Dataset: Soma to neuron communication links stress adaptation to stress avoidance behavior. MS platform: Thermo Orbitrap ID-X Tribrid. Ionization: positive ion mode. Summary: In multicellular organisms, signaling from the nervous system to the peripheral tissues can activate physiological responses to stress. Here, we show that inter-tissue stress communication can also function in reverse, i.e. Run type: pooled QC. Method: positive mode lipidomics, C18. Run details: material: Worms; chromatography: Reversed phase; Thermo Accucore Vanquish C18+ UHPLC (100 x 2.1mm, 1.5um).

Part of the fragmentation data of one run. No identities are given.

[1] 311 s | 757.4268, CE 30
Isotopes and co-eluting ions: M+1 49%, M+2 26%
{"mz": [84.0252,119.0856,184.0730,202.1315,207.1270,265.9641,269.9223], "relInt": [6,7,100,6,6,7,7]}

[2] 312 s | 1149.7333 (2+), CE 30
{"mz": [166.1591,184.1689,202.1072,216.1229,284.1858,285.1813,298.2009,367.2610,385.2686,485.2862,499.3008,567.3627,568.3661,581.3818,658.9493,759.9985,768.4617,782.4820,901.5895,942.6159,958.6077,1043.1749,1149.7363,1718.0997,1833.1359,2002.2556,2115.4070,2116.2092], "relInt": [27,15,26,69,12,24,20,9,23,14,22,8,10,8,7,9,7,8,11,9,8,8,100,8,9,14,9,10]}

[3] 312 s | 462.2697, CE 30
{"mz": [88.1121,97.0650,102.1283,149.8639,259.0376], "relInt": [100,35,36,27,34]}

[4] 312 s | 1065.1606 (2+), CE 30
{"mz": [166.1582,202.1071,216.1225,284.1871,285.1820,298.2007,325.7207,367.2598,391.7438,485.2895,499.3017,533.8322,581.3797,674.9203,768.4637,782.4865,816.5062,817.0172,851.5571,857.5467,858.0499,958.0925,958.6025,1065.1710,1266.7765,1549.9346,1832.1281,1833.1272], "relInt": [32,20,100,16,25,37,13,11,25,18,23,12,10,14,12,12,14,14,11,10,16,12,14,72,12,13,11,22]}

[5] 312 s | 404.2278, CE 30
{"mz": [68.6139,88.1119,97.0643,125.3997,147.2836,294.6649], "relInt": [20,100,25,28,20,22]}

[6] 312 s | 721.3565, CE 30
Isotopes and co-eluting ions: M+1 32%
{"mz": [103.9928,118.0128,184.0733,208.9213,461.2260,721.3556], "relInt": [2,2,5,3,3,100]}

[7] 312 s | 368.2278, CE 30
{"mz": [89.8657,110.9551,230.0851], "relInt": [98,90,100]}

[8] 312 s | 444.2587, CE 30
{"mz": [52.9811,83.9356,88.1119,169.8575,197.9839,221.8994,350.8779], "relInt": [32,37,100,37,35,37,37]}

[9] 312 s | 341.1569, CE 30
{"mz": [59.0602,61.9423,183.0631,257.7635,284.9877,341.1570], "relInt": [87,86,90,83,83,100]}

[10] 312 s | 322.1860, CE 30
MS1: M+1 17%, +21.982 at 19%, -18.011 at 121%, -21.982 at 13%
{"mz": [53.7403,112.2168,128.6429,131.5241], "relInt": [82,96,100,100]}

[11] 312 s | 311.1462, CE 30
{"mz": [50.3591,64.3344,78.9147,99.3475,110.8216,300.5295], "relInt": [83,83,92,93,86,100]}

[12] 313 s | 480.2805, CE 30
{"mz": [59.0605,70.0202,88.1118,89.1152,113.0611,168.8894], "relInt": [28,29,100,54,28,26]}

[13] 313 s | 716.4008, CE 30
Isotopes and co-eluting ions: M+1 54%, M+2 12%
{"mz": [111.0444,119.0853,120.0889,129.0545,133.0652,184.0736,251.1119,285.1704,303.1808], "relInt": [4,100,2,3,6,7,3,2,5]}

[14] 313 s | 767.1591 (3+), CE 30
{"mz": [166.1592,184.0734,184.1694,202.1071,216.1231,284.1850,285.1827,298.2012,476.3153,476.8180,485.2847,517.3580,533.3329,533.8359,628.4205,628.7524,695.4519,695.7884,696.1182,767.1601,868.5588,982.5877,1001.1309,1001.6357,1058.1644,1058.6586,1059.1459,1152.7369], "relInt": [9,24,6,24,38,13,15,8,11,8,12,7,10,7,6,6,14,11,9,100,9,7,7,9,9,7,7,7]}

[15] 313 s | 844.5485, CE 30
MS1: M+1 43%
{"mz": [184.0733,185.0768], "relInt": [100,3]}

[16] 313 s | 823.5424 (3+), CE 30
{"mz": [184.0732,184.1698,202.1073,284.1859,285.1803,375.7670,385.2696,476.3151,476.8195,485.2886,517.3587,517.8577,617.9091,618.4060,722.8135,723.1509,723.4808,760.0014,823.5429,850.5508,868.5588,1001.6302,1142.7291,1143.2251,1143.7299,1151.7229,1152.7413,1434.9100], "relInt": [85,17,13,9,8,7,9,10,8,8,9,8,15,9,8,10,8,7,100,5,10,8,7,10,6,10,6,7]}

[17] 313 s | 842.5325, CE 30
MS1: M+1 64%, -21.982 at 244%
{"mz": [184.0732,185.0772,659.4664,783.4608,842.5315], "relInt": [100,4,10,3,3]}

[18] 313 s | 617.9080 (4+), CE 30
{"mz": [184.0744,184.1690,202.1082,284.1854,284.6834,334.7287,335.2300,375.7646,376.2687,476.3183,476.8236,485.2898,506.6663,507.0023,542.3517,567.3651,585.3782,592.6312,617.9074,717.9581,718.4686,762.1608,762.4869,859.5502,860.0463,868.5596,1015.2136,1016.7078], "relInt": [6,9,17,8,6,29,9,12,6,17,7,5,9,10,8,7,14,7,100,11,10,7,10,12,8,7,5,5]}

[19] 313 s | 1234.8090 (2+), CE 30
{"mz": [184.1694,202.1075,285.1823,302.1961,367.2598,385.2686,467.3470,485.2838,658.9464,668.4498,750.5236,759.4966,760.0007,901.5941,942.6342,951.6241,1042.6823,1043.6790,1083.7184,1084.2137,1084.7111,1234.8138,1434.9064,1718.0881,2001.2639,2002.2830,2284.4927,2285.4568], "relInt": [24,7,7,4,4,11,5,4,4,7,6,4,4,5,5,4,4,3,4,7,5,100,4,4,5,6,4,7]}

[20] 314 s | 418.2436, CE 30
{"mz": [74.0965,88.1120,148.9884,319.2062], "relInt": [86,100,68,60]}

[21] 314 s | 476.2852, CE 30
{"mz": [63.8569,88.1121,101.0604,103.0041,118.3168,135.3394,144.6712,206.2913], "relInt": [43,100,42,36,40,41,37,45]}

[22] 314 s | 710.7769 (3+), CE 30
{"mz": [184.0732,202.1072,216.1230,217.1261,284.1857,284.6816,285.1834,298.2041,391.7443,432.7798,499.3016,501.6503,533.3303,533.8320,567.3632,572.7034,639.0653,639.4075,687.8974,710.7758,770.0819,905.2778,916.5632,917.0809,917.5636,982.6021,995.8033,1809.9395], "relInt": [100,22,61,12,18,11,16,10,12,9,9,9,13,11,13,9,9,26,7,68,8,8,10,9,10,16,10,13]}

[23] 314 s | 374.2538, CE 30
{"mz": [74.0961,88.1119,93.0960], "relInt": [65,100,50]}

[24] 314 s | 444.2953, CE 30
{"mz": [88.1121,180.1023,301.7319,317.8523,374.4326,383.2037,421.4942], "relInt": [100,45,31,31,29,29,30]}

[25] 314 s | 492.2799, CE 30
{"mz": [59.0606,88.1118,102.1275,275.9288], "relInt": [8,17,100,8]}

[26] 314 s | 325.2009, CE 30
{"mz": [64.1663,77.5558,78.9261,89.2816,123.0807,181.9445], "relInt": [92,89,86,91,100,91]}

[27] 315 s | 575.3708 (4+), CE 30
{"mz": [202.1074,216.1231,284.1883,284.6850,285.1842,325.7255,334.7281,335.2292,372.2959,391.7427,426.2770,461.8436,476.3150,485.2853,486.2937,506.9999,517.8618,521.8413,522.0916,522.3421,567.3683,575.3729,585.3757,634.7285,699.4090,724.2438,774.9694,775.4775], "relInt": [51,40,21,43,36,12,30,16,12,24,18,13,17,22,14,12,15,31,27,19,26,100,20,16,15,12,20,13]}

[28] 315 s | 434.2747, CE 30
{"mz": [59.0602,65.9194,88.1122,99.0441,102.1275,109.0661,123.0806,149.0238,162.9645,272.8415,401.7025], "relInt": [36,38,100,44,33,34,41,45,33,31,38]}

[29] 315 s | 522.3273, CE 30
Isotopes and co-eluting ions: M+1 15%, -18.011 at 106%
{"mz": [88.1116,180.1266,184.0728,210.3822], "relInt": [100,84,74,72]}

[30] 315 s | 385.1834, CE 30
{"mz": [84.9245,88.1119,97.0646,109.0648,123.0418,185.1180,255.1968], "relInt": [46,76,100,66,62,50,49]}

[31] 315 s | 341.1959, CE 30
{"mz": [95.0863,209.0780,274.9356,295.8349,306.7946,334.7765], "relInt": [79,100,88,74,77,84]}

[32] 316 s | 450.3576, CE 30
{"mz": [59.0603,60.0809,88.1120,387.7082], "relInt": [38,100,66,26]}

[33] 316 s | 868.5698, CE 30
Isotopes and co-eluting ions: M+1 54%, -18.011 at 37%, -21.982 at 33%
{"mz": [166.1585,184.0732,185.0765,202.1062,685.4779,868.5623], "relInt": [2,100,6,2,6,4]}

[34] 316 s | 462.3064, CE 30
{"mz": [59.0608,88.1121,97.0646,103.0606,183.1225], "relInt": [41,100,54,31,34]}

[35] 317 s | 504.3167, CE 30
{"mz": [55.2294,59.0605,61.8180,88.1119,102.1276], "relInt": [37,35,35,100,47]}

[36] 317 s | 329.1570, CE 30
{"mz": [59.0604,89.9263,311.3723,316.0508,316.3366,329.1566], "relInt": [85,72,65,69,73,100]}

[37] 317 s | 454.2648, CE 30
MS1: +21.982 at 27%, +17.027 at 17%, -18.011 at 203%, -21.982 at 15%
{"mz": [87.8682,96.5094,176.3749,195.9104], "relInt": [97,90,97,100]}

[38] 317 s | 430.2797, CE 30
{"mz": [66.0393,84.2651,86.3445,88.1120,99.7214,133.4002,169.0860,205.6973,240.6347,255.6174], "relInt": [26,22,21,100,25,22,24,23,23,23]}

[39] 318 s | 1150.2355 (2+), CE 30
{"mz": [166.1588,184.1691,202.1079,216.1229,284.1857,285.1814,298.2021,367.2603,385.2711,467.3474,485.2860,499.2975,568.3617,650.4413,668.4510,768.4705,901.0866,942.1230,942.6341,999.6474,1042.6687,1043.1775,1150.2389,1434.9175,1435.9037,1833.1060,2002.2695,2116.2974], "relInt": [17,22,12,22,7,11,11,6,11,8,7,10,6,5,5,7,6,4,6,5,5,6,100,5,5,5,5,5]}

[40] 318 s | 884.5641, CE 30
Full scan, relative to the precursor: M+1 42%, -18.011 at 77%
{"mz": [124.9999,184.0732,766.4996], "relInt": [2,100,3]}

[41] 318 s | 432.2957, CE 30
{"mz": [59.0603,88.1120,159.0659,355.2852], "relInt": [32,100,52,45]}

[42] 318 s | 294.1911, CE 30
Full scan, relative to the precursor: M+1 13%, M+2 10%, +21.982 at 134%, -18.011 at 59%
{"mz": [60.4320,65.2920,65.4024,70.7761,222.2266], "relInt": [84,97,100,87,90]}

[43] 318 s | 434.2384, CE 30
{"mz": [67.0546,70.0961,74.0964,88.1120,149.0235], "relInt": [38,37,59,100,47]}

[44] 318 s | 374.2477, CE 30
{"mz": [88.1122,97.0648,99.0436,123.0805,234.2972,339.8254,374.2474], "relInt": [20,9,10,11,10,8,100]}

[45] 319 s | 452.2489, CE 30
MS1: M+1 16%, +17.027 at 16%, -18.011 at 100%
{"mz": [133.0859,181.9742,205.0400,239.1486,247.0236,253.0167], "relInt": [71,70,62,100,62,65]}

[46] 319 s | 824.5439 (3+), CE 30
{"mz": [184.0732,723.8149,824.5405], "relInt": [100,2,7]}

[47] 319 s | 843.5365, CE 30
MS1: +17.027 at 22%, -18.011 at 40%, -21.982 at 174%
{"mz": [125.0001,184.0731,185.0762,661.4770], "relInt": [3,100,3,3]}

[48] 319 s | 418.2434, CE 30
{"mz": [59.0604,88.1120,123.0816,224.2482,225.2726], "relInt": [47,100,32,30,32]}

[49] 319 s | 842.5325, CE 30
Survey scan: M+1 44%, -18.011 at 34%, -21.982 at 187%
{"mz": [184.0732,185.0769,659.4600,783.4653,842.5311], "relInt": [100,4,7,2,3]}

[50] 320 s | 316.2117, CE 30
{"mz": [65.9781,88.1122,111.0439,173.8804,316.2155], "relInt": [64,82,100,64,82]}

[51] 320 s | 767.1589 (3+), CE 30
{"mz": [166.1596,184.0731,184.1693,202.1075,216.1232,284.1867,285.1827,298.2015,325.7234,426.2788,476.3181,476.8242,485.2845,517.3585,533.3293,533.8383,567.3691,567.8682,617.9058,658.9430,666.4312,666.7601,695.4561,696.1243,767.1578,982.5794,1001.1381,1001.6442], "relInt": [8,100,11,16,30,7,9,7,6,7,9,6,10,8,8,6,6,6,6,5,7,6,6,7,76,6,7,7]}
